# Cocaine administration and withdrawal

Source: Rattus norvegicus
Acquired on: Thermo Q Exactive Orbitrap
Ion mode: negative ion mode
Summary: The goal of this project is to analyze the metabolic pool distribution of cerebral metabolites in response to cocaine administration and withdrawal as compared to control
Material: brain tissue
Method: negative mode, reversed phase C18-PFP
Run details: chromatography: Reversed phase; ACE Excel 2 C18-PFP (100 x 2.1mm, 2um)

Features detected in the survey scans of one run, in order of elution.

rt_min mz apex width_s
0.65 511.0 1.8e4 4
0.65 706.6 1.7e4 5
0.65 494.1 1.7e4 4
0.65 200.2 1.7e4 4
0.65 860.0 1.7e4 3
0.65 982.0 1.7e4 2
0.65 542.1 1.7e4 5
0.65 869.8 1.6e4 5
0.65 977.7 1.5e4 4
0.65 854.0 1.5e4 4
0.65 772.0 1.4e4 2
0.65 440.0 1.3e4 4
0.66 451.1 6.1e4 2
0.66 272.0 5.1e4 2
0.66 313.9 5.0e4 3
0.66 189.0 4.9e4 2
0.66 200.9 4.4e4 4
0.66 344.8 4.3e4 2
0.66 388.9 4.1e4 4
0.66 273.0 3.8e4 2
0.66 351.9 3.7e4 2
0.66 604.0 3.5e4 3
0.66 717.7 3.4e4 2
0.66 482.8 3.2e4 3
0.66 288.0 3.2e4 3
0.66 662.0 3.0e4 3
0.66 567.2 3.0e4 2
0.66 464.8 3.0e4 3
0.66 668.9 2.8e4 2
0.66 339.1 2.8e4 6
0.66 744.9 2.8e4 3
0.66 955.9 2.7e4 3
0.66 882.1 2.7e4 3
0.66 694.2 2.7e4 3
0.66 725.8 2.7e4 4
0.66 766.8 2.6e4 2
0.66 420.9 2.6e4 3
0.66 547.0 2.6e4 4
0.66 573.8 2.6e4 3
0.66 917.7 2.6e4 2
